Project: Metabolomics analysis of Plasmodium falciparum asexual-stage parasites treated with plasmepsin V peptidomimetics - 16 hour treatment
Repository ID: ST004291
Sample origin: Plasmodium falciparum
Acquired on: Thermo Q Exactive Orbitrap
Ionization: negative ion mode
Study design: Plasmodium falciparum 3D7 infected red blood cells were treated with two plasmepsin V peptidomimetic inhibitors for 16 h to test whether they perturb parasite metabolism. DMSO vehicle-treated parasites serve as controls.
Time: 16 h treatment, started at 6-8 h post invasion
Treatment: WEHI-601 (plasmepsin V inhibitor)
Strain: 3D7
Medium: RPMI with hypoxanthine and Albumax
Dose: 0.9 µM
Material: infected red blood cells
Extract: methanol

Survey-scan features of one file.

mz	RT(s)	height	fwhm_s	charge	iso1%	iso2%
526.833	1829	2.1e5	110	-	-	-
643.798	1829	1.0e5	84	-	-	-
485.854	1829	6.6e4	12	-	-	-
130.087	1829	5.6e4	26	-	-	-
932.695	1830	5.6e4	13	-	-	-
873.381	1833	7.1e4	6	-	-	-
758.773	1838	8.3e4	50	-	-	-
822.754	1838	5.5e4	19	-	-	-
656.138	1838	4.9e4	5	-	-	-
746.754	1839	4.6e4	9	-	-	-
167.058	1839	4.6e4	6	-	-	-
792.748	1840	5.3e4	16	-	-	-
666.282	1841	9.5e4	23	-	-	-
683.819	1841	4.6e4	7	-	-	-
420.877	1843	6.6e4	18	-	-	-
188.922	1843	4.5e4	26	-	-	-
739.435	1844	5.5e4	6	-	-	-
652.817	1844	5.5e4	6	-	-	-
732.429	1845	5.0e4	6	-	-	-
939.706	1848	6.2e4	4	-	-	-
167.961	1848	4.5e4	20	-	-	-
878.212	1851	4.5e4	10	-	-	-
105.936	1852	4.5e4	10	-	-	-
992.689	1853	4.6e4	8	-	-	-
633.299	1854	6.3e4	14	-	-	-
738.113	1854	4.8e4	17	-	-	-
641.825	1855	5.7e4	6	-	-	-
227.202	1855	5.6e4	29	-	-	-
442.864	1856	8.8e4	84	-	-	-
833.745	1856	7.7e4	19	-	-	-
557.843	1856	6.9e4	24	-	-	-
648.119	1857	5.4e4	24	-	-	-
904.762	1857	5.2e4	7	-	-	-
207.139	1857	5.1e4	13	-	-	-
746.753	1858	5.2e4	5	-	-	-
919.701	1858	4.7e4	8	-	-	-
1015.677	1859	4.8e4	10	-	-	-
96.988	1860	1.4e5	130	-	-	-
130.087	1860	5.4e4	9	-	-	-
842.765	1860	4.9e4	7	-	-	-
1120.633	1862	5.8e4	5	-	-	-
730.787	1862	5.1e4	7	-	-	-
866.721	1863	8.9e4	31	-	-	-
504.860	1864	5.5e4	13	-	-	-
100.997	1865	8.5e4	5	-	-	-
188.968	1865	6.7e4	12	-	-	-
228.970	1865	6.1e4	7	-	-	-
122.983	1865	5.5e4	5	-	-	-
727.779	1866	6.0e4	8	-	-	-
102.990	1866	5.8e4	17	-	-	-
928.720	1866	4.5e4	6	-	-	-
972.685	1868	5.2e4	28	-	-	-
1089.639	1871	5.6e4	13	-	-	-
557.842	1872	8.2e4	17	-	-	-
842.764	1872	4.6e4	8	-	-	-
580.315	1873	7.5e4	16	-	-	-
614.802	1873	7.4e4	70	-	-	-
873.382	1874	6.9e4	6	-	-	-
420.877	1874	6.1e4	22	-	-	-
1142.618	1875	7.9e4	16	-	-	-
188.907	1875	5.6e4	9	-	-	-
820.782	1875	5.3e4	10	-	-	-
746.752	1876	5.3e4	7	-	-	-
739.262	1877	8.8e4	14	-	-	-
560.317	1879	8.1e4	10	-	-	-
895.370	1879	6.9e4	10	-	-	-
633.298	1883	7.0e4	9	-	-	-
686.781	1883	5.9e4	10	-	-	-
630.835	1883	4.9e4	6	-	-	-
451.877	1883	4.8e4	5	-	-	-
390.379	1883	4.5e4	5	-	-	-
495.842	1884	8.0e4	22	-	-	-
599.833	1884	6.9e4	9	-	-	-
878.212	1884	6.8e4	7	-	-	-
853.754	1884	4.6e4	7	-	-	-
860.049	1884	8.6e4	5	-	-	-
702.795	1884	5.7e4	5	-	-	-
966.015	1885	6.1e4	9	-	-	-
239.140	1885	5.4e4	15	-	-	-
979.345	1886	5.9e4	8	-	-	-
710.118	1886	5.0e4	4	-	-	-
747.790	1887	7.0e4	26	-	-	-
100.974	1889	5.9e4	10	-	-	-
188.911	1889	5.6e4	9	-	-	-
100.996	1890	5.6e4	4	-	-	-
652.816	1890	5.3e4	13	-	-	-
548.826	1890	5.2e4	8	-	-	-
122.952	1890	4.7e4	8	-	-	-
928.720	1891	4.6e4	14	-	-	-
714.816	1891	4.5e4	7	-	-	-
560.317	1892	7.0e4	14	-	-	-
683.773	1892	6.0e4	7	-	-	-
838.396	1893	5.3e4	5	-	-	-
686.781	1893	4.6e4	6	-	-	-
730.787	1894	6.0e4	9	-	-	-
451.878	1894	4.6e4	7	-	-	-
727.780	1895	7.4e4	6	-	-	-
873.381	1895	7.2e4	13	-	-	-
746.755	1895	6.2e4	5	-	-	-
725.808	1899	4.7e4	14	-	-	-
825.230	1900	7.0e4	16	-	-	-
672.825	1900	4.7e4	6	-	-	-
250.037	1901	5.0e4	9	-	-	-
188.906	1903	7.1e4	22	-	-	-
100.997	1903	5.6e4	6	-	-	-
100.973	1903	5.2e4	7	-	-	-
898.211	1903	4.8e4	15	-	-	-
732.430	1906	5.8e4	13	-	-	-
188.911	1907	5.4e4	7	-	-	-
961.694	1907	4.7e4	12	-	-	-
926.745	1907	4.6e4	9	-	-	-
100.974	1908	5.5e4	6	-	-	-
895.370	1909	8.1e4	19	-	-	-
420.877	1909	7.1e4	11	-	-	-
560.818	1909	5.4e4	8	-	-	-
984.177	1910	5.2e4	7	-	-	-
188.972	1910	5.2e4	13	-	-	-
789.738	1910	5.0e4	6	-	-	-
236.105	1910	4.5e4	7	-	-	-
767.418	1915	1.4e5	7	-	-	-
